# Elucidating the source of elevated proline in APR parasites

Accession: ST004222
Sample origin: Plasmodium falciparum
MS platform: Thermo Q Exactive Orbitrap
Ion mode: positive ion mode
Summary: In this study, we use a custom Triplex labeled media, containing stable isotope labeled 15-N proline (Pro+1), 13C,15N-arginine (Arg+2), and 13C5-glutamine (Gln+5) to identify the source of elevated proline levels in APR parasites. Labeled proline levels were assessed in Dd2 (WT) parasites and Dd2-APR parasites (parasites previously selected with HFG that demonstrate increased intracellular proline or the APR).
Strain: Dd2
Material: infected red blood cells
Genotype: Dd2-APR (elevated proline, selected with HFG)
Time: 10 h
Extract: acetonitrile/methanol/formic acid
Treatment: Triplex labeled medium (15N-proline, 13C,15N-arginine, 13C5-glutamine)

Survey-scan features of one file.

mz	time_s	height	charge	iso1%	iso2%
77.038	656	4.3e5	-	-	-
214.007	656	1.8e5	-	-	-
146.147	656	4.3e5	-	-	-
146.161	656	2.9e5	-	-	-
84.081	656	1.8e5	-	-	-
146.183	657	3.4e5	-	-	-
84.081	658	1.8e5	-	-	-
146.185	658	4.2e5	-	-	-
77.038	658	3.8e5	-	-	-
146.213	658	4.0e5	-	-	-
72.081	659	8.9e5	-	-	-
146.160	659	4.0e5	-	-	-
146.119	659	4.8e5	-	-	-
72.081	660	8.2e5	-	-	-
146.147	661	3.7e5	-	-	-
118.065	661	1.2e6	-	-	-
245.234	663	1.9e5	-	-	-
146.121	663	3.9e5	-	-	-
84.081	663	1.8e5	-	-	-
130.143	664	6.6e5	-	-	-
146.212	664	4.6e5	1	8	-
142.949	664	4.2e5	-	-	-
484.277	664	4.1e5	1	24	-
146.185	664	3.7e5	-	-	-
146.147	664	3.3e5	-	-	-
143.997	665	4.5e5	-	-	-
146.160	665	3.0e5	-	-	-
146.145	665	2.1e5	-	-	-
77.038	666	4.2e5	-	-	-
146.160	666	2.9e5	-	-	-
114.092	667	1.7e5	-	-	-
132.102	667	2.3e5	-	-	-
298.188	668	3.1e5	1	15	-
146.159	668	2.6e5	-	-	-
113.116	668	2.2e5	-	-	-
118.065	668	1.2e6	-	-	-
146.145	669	2.8e5	-	-	-
146.121	670	3.8e5	-	-	-
130.142	670	6.2e5	-	-	-
146.184	670	2.8e5	-	-	-
146.160	671	2.9e5	-	-	-
129.103	671	4.8e5	1	7	-
146.210	671	3.4e5	-	-	-
77.038	672	3.9e5	-	-	-
146.119	672	3.7e5	-	-	-
146.212	672	3.5e5	-	-	-
118.065	673	1.2e6	-	-	-
146.160	673	2.7e5	-	-	-
146.148	673	2.2e5	-	-	-
77.038	674	3.8e5	-	-	-
124.087	675	4.2e5	-	-	-
146.146	675	2.3e5	-	-	-
146.183	676	2.2e5	-	-	-
130.087	678	6.7e5	1	8	-
118.065	679	1.2e6	-	-	-
146.148	679	2.1e5	-	-	-
146.161	679	2.0e5	-	-	-
72.081	679	5.6e5	-	-	-
130.142	680	4.6e5	1	6	-
146.146	680	2.1e5	1	6	-
146.160	680	2.0e5	-	-	-
72.081	681	5.1e5	-	-	-
214.647	681	3.1e5	-	-	-
146.172	681	2.4e5	-	-	-
146.184	682	2.3e5	-	-	-
118.065	683	1.2e6	-	-	-
146.146	684	1.9e5	-	-	-
72.081	685	4.5e5	-	-	-
118.065	685	1.2e6	-	-	-
77.038	686	4.0e5	-	-	-
146.185	686	1.9e5	-	-	-
422.631	686	1.9e5	-	-	-
118.065	686	1.1e6	-	-	-
239.106	687	2.4e5	-	-	-
184.065	687	4.3e5	-	-	-
184.049	687	2.9e5	-	-	-
184.060	687	2.2e5	-	-	-
184.044	687	1.9e5	-	-	-
422.129	688	3.2e5	-	-	-
184.098	688	4.2e5	-	-	-
77.038	689	4.1e5	-	-	-
104.107	689	8.5e5	-	-	-
86.096	689	2.2e5	-	-	-
118.065	690	1.3e6	-	-	-
184.137	690	7.0e5	-	-	-
184.008	690	9.9e5	-	-	-
112.112	690	1.2e6	-	-	-
184.067	691	7.0e5	-	-	-
203.047	691	2.8e5	-	-	-
305.571	691	2.3e5	-	-	-
229.155	691	1.9e5	-	-	-
184.046	691	8.4e5	-	-	-
184.137	691	6.1e5	-	-	-
262.051	691	3.4e5	-	-	-
184.010	691	9.9e5	-	-	-
86.096	691	2.6e5	-	-	-
104.107	692	9.5e5	-	-	-
98.984	692	2.2e5	-	-	-
369.145	693	2.7e5	-	-	-
77.038	693	4.2e5	-	-	-
427.107	693	3.1e5	-	-	-
252.163	693	1.3e6	2	29	-
112.112	693	9.8e5	-	-	-
125.000	693	5.2e5	-	-	-
212.053	693	2.1e5	-	-	-
511.098	693	2.0e5	-	-	-
147.613	693	1.7e5	-	-	-
489.116	693	1.3e6	1	16	5
550.207	693	8.4e5	1	19	-
390.126	693	7.7e5	1	21	-
222.030	693	5.8e5	-	-	-
185.071	693	4.9e5	-	-	-
503.320	693	4.4e5	1	28	-
104.107	694	1.1e6	-	-	-
294.580	694	2.1e5	-	-	-
359.257	694	1.7e5	-	-	-
77.038	694	4.4e5	1	6	-
268.026	694	2.3e5	-	-	-
572.189	694	9.8e5	-	-	-
186.078	694	9.7e5	1	9	-
98.984	694	2.4e5	-	-	-
112.112	695	9.5e5	-	-	-
411.104	695	4.0e5	-	-	-
308.580	695	2.3e5	-	-	-
184.082	695	8.7e5	-	-	-
184.097	695	4.6e5	-	-	-
118.066	695	1.2e6	-	-	-
405.096	695	3.5e5	-	-	-
316.562	695	1.9e5	-	-	-
207.059	695	6.9e5	-	-	-
449.089	695	2.7e5	-	-	-
86.096	696	2.5e5	-	-	-
573.192	696	1.8e5	-	-	-
214.006	696	1.7e5	-	-	-
104.107	696	9.2e5	-	-	-
184.065	696	8.8e5	-	-	-
184.081	696	7.3e5	-	-	-
184.045	697	9.0e5	-	-	-
367.235	697	5.9e5	-	-	-
184.087	697	2.3e5	-	-	-
77.038	697	4.7e5	1	6	-
98.984	697	2.5e5	-	-	-
319.571	697	2.2e5	-	-	-
184.101	698	9.9e5	1	6	-
214.009	698	1.8e5	-	-	-
214.123	698	1.7e5	-	-	-
118.065	698	1.2e6	-	-	-
184.140	698	9.8e5	-	-	-
146.982	698	8.6e5	-	-	-
184.090	698	1.8e5	-	-	-
184.048	698	1.0e6	-	-	-
184.098	698	5.7e5	-	-	-
98.984	699	2.2e5	-	-	-
74.096	699	1.7e5	-	-	-
228.038	699	6.1e5	-	-	-
509.082	699	2.9e5	-	-	-
86.096	699	2.6e5	-	-	-
184.065	699	8.2e5	-	-	-
184.085	699	4.2e5	-	-	-
184.060	700	1.8e5	-	-	-
286.037	701	2.5e5	-	-	-
86.096	701	2.3e5	-	-	-
184.067	701	6.2e5	-	-	-
104.107	701	6.1e5	-	-	-
184.046	702	7.6e5	-	-	-
184.066	702	6.9e5	-	-	-
77.038	702	4.2e5	-	-	-
184.101	704	6.0e5	-	-	-
72.081	704	2.8e5	-	-	-
86.096	704	1.7e5	-	-	-
184.099	704	5.6e5	-	-	-
326.015	705	3.3e5	-	-	-
184.048	705	5.4e5	-	-	-
353.219	705	2.6e5	-	-	-
77.038	705	4.3e5	-	-	-
184.045	706	4.1e5	-	-	-
343.707	706	1.8e5	2	50	-
184.007	709	5.0e5	-	-	-
184.101	710	3.6e5	-	-	-
72.081	710	2.7e5	-	-	-
184.046	711	3.4e5	-	-	-
112.112	712	7.4e5	-	-	-
104.107	712	2.4e5	-	-	-
214.007	712	1.8e5	-	-	-
730.551	712	1.7e5	-	-	-
184.048	713	2.8e5	-	-	-
214.171	713	1.8e5	-	-	-
473.121	713	7.8e5	1	17	2
112.112	714	7.4e5	-	-	-
184.065	714	2.7e5	-	-	-
184.066	714	2.8e5	-	-	-
72.081	714	2.2e5	-	-	-
77.038	714	4.8e5	-	-	-
184.140	714	3.3e5	-	-	-
101.079	715	7.8e5	-	-	-
184.046	716	2.2e5	-	-	-
214.101	718	1.7e5	-	-	-
72.081	718	2.1e5	-	-	-
112.112	718	6.6e5	-	-	-
118.065	719	1.2e6	-	-	-
